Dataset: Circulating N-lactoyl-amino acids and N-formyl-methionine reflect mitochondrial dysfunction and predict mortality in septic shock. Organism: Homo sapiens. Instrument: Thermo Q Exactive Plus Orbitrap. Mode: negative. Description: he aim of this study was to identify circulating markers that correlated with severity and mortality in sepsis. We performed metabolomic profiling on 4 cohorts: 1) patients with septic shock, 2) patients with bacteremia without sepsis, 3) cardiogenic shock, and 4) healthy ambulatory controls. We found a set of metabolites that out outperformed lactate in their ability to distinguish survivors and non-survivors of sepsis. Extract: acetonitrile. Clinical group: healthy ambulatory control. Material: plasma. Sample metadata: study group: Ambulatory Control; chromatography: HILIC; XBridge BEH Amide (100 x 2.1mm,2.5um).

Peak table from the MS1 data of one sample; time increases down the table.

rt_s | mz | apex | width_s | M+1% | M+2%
411 | 130.999 | 3.2e4 | 13 | - | -
412 | 87.009 | 5.6e5 | 45 | 4 | -
412 | 448.990 | 1.0e5 | 45 | - | -
412 | 250.987 | 9.0e4 | 11 | - | -
412 | 725.015 | 7.7e4 | 13 | 41 | -
412 | 114.936 | 6.7e4 | 7 | - | -
412 | 280.043 | 5.3e4 | 7 | - | -
412 | 261.073 | 5.1e4 | 12 | - | -
412 | 348.007 | 5.1e4 | 13 | - | -
412 | 158.989 | 4.9e4 | 66 | - | -
412 | 161.009 | 3.3e4 | 95 | - | -
413 | 433.015 | 4.1e5 | 18 | 12 | -
413 | 449.153 | 3.9e5 | 5 | 18 | -
413 | 401.069 | 1.2e5 | 7 | - | -
413 | 687.068 | 1.2e5 | 12 | - | -
413 | 293.998 | 1.1e5 | 11 | - | -
413 | 515.018 | 8.3e4 | 22 | - | -
413 | 473.008 | 7.7e4 | 16 | - | -
413 | 407.090 | 7.1e4 | 6 | - | -
413 | 337.041 | 6.4e4 | 8 | - | -
413 | 731.032 | 5.1e4 | 16 | - | -
413 | 224.073 | 5.1e4 | 5 | - | -
413 | 671.102 | 3.4e4 | 12 | - | -
413 | 236.023 | 3.1e4 | 13 | - | -
413 | 140.961 | 3.0e4 | 10 | - | -
414 | 96.970 | 4.3e5 | 11 | - | -
414 | 191.013 | 4.0e5 | 8 | - | -
414 | 344.005 | 3.5e5 | 23 | - | -
414 | 141.012 | 7.3e4 | 26 | - | -
414 | 368.986 | 7.0e4 | 38 | - | -
414 | 351.022 | 6.7e4 | 39 | - | -
414 | 336.051 | 5.7e4 | 18 | - | -
414 | 541.022 | 5.0e4 | 7 | - | -
414 | 666.089 | 3.8e4 | 10 | - | -
414 | 530.992 | 3.5e4 | 16 | - | -
414 | 555.011 | 3.4e4 | 18 | - | -
416 | 129.019 | 5.8e5 | 59 | 8 | -
416 | 335.158 | 9.7e4 | 6 | - | -
416 | 341.178 | 6.5e4 | 5 | - | -
417 | 342.000 | 6.9e5 | 18 | - | -
417 | 100.986 | 2.9e5 | 15 | - | -
417 | 357.029 | 2.9e5 | 37 | 11 | -
417 | 439.033 | 1.2e5 | 37 | 23 | -
417 | 146.046 | 1.1e5 | 66 | - | -
417 | 117.016 | 1.0e5 | 47 | - | -
417 | 247.057 | 4.7e4 | 9 | - | -
417 | 191.111 | 4.7e4 | 6 | - | -
417 | 281.249 | 3.2e4 | 27 | - | -
418 | 293.135 | 1.6e5 | 11 | - | -
418 | 299.156 | 1.1e5 | 11 | - | -
418 | 142.996 | 9.5e4 | 76 | - | -
418 | 190.930 | 6.9e4 | 10 | - | -
418 | 335.036 | 6.2e4 | 28 | - | -
418 | 503.163 | 3.7e4 | 6 | - | -
418 | 300.005 | 3.6e4 | 18 | - | -
418 | 116.934 | 3.1e4 | 21 | - | -
418 | 563.183 | 3.0e4 | 7 | - | -
419 | 74.025 | 9.1e4 | 81 | - | -
419 | 521.036 | 4.8e4 | 23 | - | -
419 | 244.113 | 3.4e4 | 19 | - | -
421 | 296.038 | 3.0e5 | 24 | 10 | -
421 | 373.003 | 8.3e4 | 58 | - | -
421 | 200.945 | 7.1e4 | 69 | - | -
421 | 213.002 | 6.1e4 | 69 | - | -
421 | 171.139 | 4.2e4 | 207 | - | -
421 | 352.946 | 4.0e4 | 64 | - | -
421 | 152.047 | 3.6e4 | 128 | - | -
421 | 465.991 | 3.5e4 | 14 | - | -
421 | 130.041 | 3.2e4 | 187 | - | -
422 | 253.032 | 5.6e4 | 16 | - | -
423 | 100.986 | 2.8e5 | 267 | - | -
423 | 91.030 | 2.5e5 | 125 | - | -
423 | 307.151 | 2.4e5 | 10 | 15 | -
423 | 313.172 | 1.7e5 | 11 | - | -
423 | 203.068 | 8.1e4 | 39 | - | -
423 | 575.072 | 4.5e4 | 11 | - | -
423 | 591.036 | 3.3e4 | 7 | - | -
423 | 569.055 | 3.1e4 | 11 | - | -
424 | 147.030 | 5.4e5 | 98 | - | -
424 | 120.012 | 5.2e5 | 14 | - | -
424 | 260.999 | 4.9e5 | 15 | 5 | 8
424 | 300.991 | 1.4e5 | 15 | - | -
424 | 343.002 | 1.2e5 | 16 | - | -
424 | 151.985 | 1.2e5 | 18 | - | -
424 | 145.014 | 8.4e4 | 117 | - | -
424 | 382.994 | 6.6e4 | 13 | - | -
424 | 74.007 | 6.5e4 | 16 | - | -
424 | 553.090 | 3.4e4 | 16 | - | -
424 | 597.054 | 3.2e4 | 13 | - | -
425 | 165.040 | 4.3e5 | 122 | 7 | -
425 | 328.985 | 1.1e5 | 66 | - | -
425 | 103.004 | 1.0e5 | 103 | - | -
425 | 137.036 | 8.2e4 | 63 | - | -
425 | 240.016 | 8.2e4 | 13 | - | -
425 | 358.976 | 4.5e4 | 24 | - | -
425 | 276.973 | 4.4e4 | 22 | - | -
425 | 106.059 | 4.3e4 | 467 | - | -
425 | 365.988 | 4.3e4 | 64 | - | -
425 | 425.005 | 4.1e4 | 13 | - | -
427 | 320.063 | 6.2e4 | 6 | - | -
427 | 144.976 | 5.4e4 | 81 | - | -
428 | 98.949 | 5.1e4 | 130 | - | -
428 | 143.035 | 3.9e4 | 107 | - | -
429 | 141.023 | 5.3e4 | 31 | - | -
431 | 455.007 | 6.1e4 | 67 | - | -
432 | 195.051 | 4.7e5 | 102 | 8 | -
432 | 163.025 | 1.7e5 | 132 | - | -
432 | 174.041 | 1.2e5 | 144 | - | -
432 | 410.988 | 4.3e4 | 67 | - | -
432 | 202.120 | 3.6e4 | 11 | - | -
432 | 313.005 | 3.3e4 | 71 | - | -
432 | 221.061 | 3.3e4 | 13 | - | -
434 | 270.943 | 5.7e4 | 67 | - | -
436 | 368.059 | 9.1e4 | 13 | - | -
436 | 286.917 | 3.3e4 | 43 | - | -
438 | 273.891 | 4.1e4 | 60 | - | -
438 | 242.985 | 3.3e4 | 213 | - | -
439 | 160.025 | 9.3e4 | 66 | - | -
439 | 425.081 | 6.1e4 | 13 | - | -
439 | 295.005 | 4.7e4 | 69 | - | -
441 | 149.045 | 4.9e4 | 96 | - | -
441 | 164.978 | 4.5e4 | 72 | - | -
441 | 288.950 | 3.3e4 | 61 | - | -
442 | 165.019 | 8.3e4 | 259 | - | -
442 | 302.147 | 5.2e4 | 6 | - | -
442 | 116.960 | 3.0e4 | 192 | - | -
445 | 204.971 | 2.1e5 | 67 | - | -
445 | 118.942 | 6.7e4 | 73 | - | -
445 | 140.012 | 4.6e4 | 87 | - | -
446 | 141.023 | 3.3e4 | 21 | - | -
447 | 182.032 | 3.8e5 | 111 | - | -
447 | 274.141 | 8.2e4 | 10 | - | -
447 | 260.125 | 4.3e4 | 9 | - | -
448 | 255.881 | 3.2e4 | 37 | - | -
451 | 665.215 | 3.5e4 | 6 | - | -
454 | 223.118 | 3.1e4 | 10 | - | -
455 | 201.136 | 2.3e5 | 12 | 10 | -
455 | 283.139 | 3.3e4 | 13 | - | -
456 | 182.989 | 5.9e4 | 67 | - | -
457 | 180.952 | 3.9e4 | 69 | - | -
460 | 94.981 | 6.0e5 | 51 | - | -
460 | 263.013 | 1.3e5 | 67 | - | -
460 | 141.023 | 3.2e4 | 37 | - | -
461 | 345.015 | 6.5e4 | 63 | - | -
461 | 380.935 | 5.6e4 | 39 | - | -
461 | 116.973 | 4.8e4 | 54 | - | -
461 | 204.913 | 4.2e4 | 64 | - | -
461 | 384.951 | 3.1e4 | 63 | - | -
463 | 167.021 | 2.5e5 | 104 | - | -
464 | 286.974 | 1.1e5 | 66 | - | -
464 | 183.016 | 7.9e4 | 96 | - | -
464 | 302.948 | 6.2e4 | 61 | - | -
464 | 368.976 | 3.9e4 | 61 | - | -
465 | 282.958 | 2.0e5 | 44 | - | -
465 | 236.871 | 3.7e4 | 74 | - | -
467 | 246.981 | 2.8e5 | 67 | - | -
467 | 220.945 | 1.1e5 | 64 | - | -
467 | 262.955 | 1.1e5 | 61 | - | -
468 | 181.010 | 5.7e5 | 75 | - | -
468 | 260.976 | 2.0e5 | 45 | - | -
468 | 200.986 | 9.7e4 | 60 | - | -
468 | 114.980 | 5.5e4 | 296 | - | -
469 | 196.984 | 6.0e4 | 60 | - | -
469 | 200.955 | 5.2e4 | 41 | - | -
469 | 446.965 | 3.1e4 | 40 | - | -
469 | 278.987 | 3.1e4 | 64 | - | -
470 | 178.973 | 4.2e5 | 44 | - | -
470 | 298.932 | 1.0e5 | 43 | - | -
470 | 364.961 | 8.8e4 | 49 | - | -
470 | 276.950 | 3.2e4 | 48 | - | -
472 | 223.020 | 1.4e5 | 77 | - | -
472 | 305.023 | 7.5e4 | 67 | - | -
472 | 344.959 | 5.4e4 | 64 | - | -
472 | 411.043 | 4.5e4 | 61 | - | -
474 | 139.026 | 4.6e4 | 109 | - | -
474 | 254.961 | 3.2e4 | 30 | - | -
476 | 278.932 | 3.2e4 | 30 | - | -
476 | 252.925 | 3.1e4 | 32 | - | -
477 | 313.931 | 4.2e4 | 39 | - | -
478 | 278.001 | 4.3e4 | 96 | - | -
479 | 187.120 | 2.4e5 | 11 | 8 | -
479 | 269.124 | 4.1e4 | 9 | - | -
481 | 213.086 | 1.3e5 | 17 | - | -
481 | 457.070 | 3.0e4 | 6 | - | -
482 | 154.062 | 6.6e5 | 66 | - | -
482 | 337.111 | 1.8e5 | 17 | 12 | -
482 | 375.067 | 1.3e5 | 16 | - | -
482 | 155.046 | 8.8e4 | 102 | - | -
482 | 359.093 | 7.5e4 | 12 | - | -
482 | 419.114 | 6.3e4 | 15 | - | -
482 | 397.048 | 3.6e4 | 7 | - | -
483 | 195.086 | 4.2e5 | 16 | 8 | -
483 | 293.064 | 3.4e5 | 18 | - | -
483 | 305.048 | 3.1e5 | 21 | - | -
483 | 271.082 | 2.6e5 | 18 | - | -
483 | 277.090 | 2.3e5 | 16 | 10 | -
483 | 327.177 | 1.5e5 | 9 | - | -
483 | 451.202 | 1.3e5 | 12 | - | -
483 | 178.060 | 8.1e4 | 12 | - | -
483 | 489.158 | 5.8e4 | 11 | - | -
